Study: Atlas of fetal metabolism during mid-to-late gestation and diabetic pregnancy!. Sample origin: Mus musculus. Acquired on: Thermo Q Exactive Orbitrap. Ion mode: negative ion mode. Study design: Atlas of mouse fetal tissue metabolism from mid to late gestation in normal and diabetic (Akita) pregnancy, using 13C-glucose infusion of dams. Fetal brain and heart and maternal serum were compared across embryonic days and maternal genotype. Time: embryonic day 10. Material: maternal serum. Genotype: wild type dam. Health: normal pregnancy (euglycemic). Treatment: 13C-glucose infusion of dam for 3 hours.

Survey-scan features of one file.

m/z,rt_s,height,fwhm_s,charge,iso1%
221.1534,1372,5.0e4,20,-,-
339.1984,1372,4.6e4,20,-,-
312.0100,1372,3.7e4,44,-,-
182.9981,1372,2.8e4,34,-,-
264.1595,1372,2.4e4,30,-,-
235.1326,1372,2.2e4,20,-,-
253.1436,1372,2.2e4,20,-,-
274.1804,1372,2.0e4,13,-,-
207.1377,1372,1.9e4,13,-,-
436.8253,1372,1.8e4,33,-,-
291.1990,1372,1.6e4,16,-,-
207.0107,1372,1.6e4,23,-,-
234.1487,1372,1.5e4,20,-,-
299.2582,1372,1.5e4,26,-,-
257.2386,1372,1.4e4,26,-,-
316.0436,1372,1.2e4,68,-,-
311.2944,1372,1.2e4,23,-,-
311.1675,1376,2.1e5,20,1,21
297.1518,1376,7.4e4,20,1,21
392.8620,1376,5.3e4,37,1,21
134.9715,1376,4.6e4,58,-,-
414.8438,1376,3.6e4,33,-,-
276.1957,1376,3.2e4,16,-,-
182.9793,1376,2.7e4,30,-,-
184.9510,1376,2.6e4,160,-,-
148.9509,1376,2.4e4,20,-,-
277.1835,1376,2.0e4,16,-,-
361.2585,1376,1.7e4,16,-,-
156.9534,1376,1.6e4,44,-,-
305.2146,1376,1.5e4,16,-,-
498.8266,1376,1.4e4,23,-,-
520.8073,1376,1.2e4,13,-,-
184.9253,1376,1.2e4,314,-,-
525.9708,1376,1.0e4,40,-,-
272.9214,1376,1.0e4,30,-,-
406.9007,1379,1.6e5,33,1,20
235.1804,1379,9.5e4,20,1,13
173.9561,1379,6.9e4,41,1,14
189.1302,1379,6.0e4,16,-,-
174.9532,1379,4.3e4,37,-,-
490.8719,1379,4.2e4,17,-,-
290.0282,1379,4.0e4,103,-,-
194.9387,1379,3.8e4,55,-,-
492.8698,1379,3.2e4,17,-,-
272.0177,1379,2.8e4,51,-,-
488.8751,1379,2.1e4,13,-,-
182.9267,1379,2.0e4,20,-,-
160.0752,1379,1.8e4,20,-,-
195.1015,1379,1.4e4,27,-,-
236.1645,1379,1.4e4,20,-,-
496.8352,1379,1.1e4,67,-,-
232.9235,1382,9.6e4,34,-,-
154.9457,1382,9.0e4,41,-,-
194.9045,1382,4.9e4,37,-,-
123.9005,1382,3.0e4,63,-,-
247.1806,1382,2.7e4,20,-,-
133.0642,1382,2.4e4,20,-,-
96.9833,1382,2.3e4,156,-,-
278.1861,1382,2.2e4,13,-,-
248.1645,1382,1.5e4,20,-,-
329.2868,1382,1.1e4,23,-,-
166.0454,1382,1.1e4,45,-,-
388.8901,1382,1.1e4,48,-,-
125.8987,1382,1.0e4,13,-,-
499.1474,1382,1.0e4,20,-,-
205.1584,1385,5.1e4,20,-,-
233.1898,1385,3.0e4,17,-,-
632.1702,1385,2.4e4,70,1,42
105.9343,1385,2.3e4,59,-,-
167.1174,1385,2.2e4,27,-,-
310.9010,1385,2.2e4,34,-,-
484.8776,1385,2.0e4,48,-,-
221.1809,1385,1.8e4,60,-,-
167.0809,1385,1.4e4,64,-,-
107.9326,1385,1.3e4,52,-,-
219.2111,1385,1.3e4,20,-,-
219.1393,1385,1.2e4,79,-,-
191.1060,1385,1.0e4,17,-,-
76.9685,1389,1.2e5,120,-,-
182.8982,1389,7.9e4,39,-,-
235.9524,1389,5.1e4,38,-,-
248.9722,1389,4.5e4,17,-,-
208.9334,1389,2.9e4,52,-,-
398.8711,1389,1.9e4,77,-,-
233.9230,1389,1.4e4,27,-,-
210.9304,1389,1.0e4,38,-,-
191.0182,1392,1.3e5,38,1,20
329.0288,1392,2.9e4,21,-,-
94.9758,1392,1.6e4,62,-,-
412.0898,1392,1.4e4,42,-,-
420.8530,1392,1.2e4,74,-,-
436.8555,1392,1.1e4,75,-,-
343.0620,1395,4.3e4,67,-,-
120.0439,1395,3.8e4,31,-,-
164.0099,1395,2.1e4,17,-,-
292.8903,1395,1.1e4,27,-,-
94.9690,1399,2.7e4,41,-,-
380.8608,1399,1.0e4,71,-,-
184.9511,1403,3.2e4,55,-,-
127.9466,1403,1.5e4,60,-,-
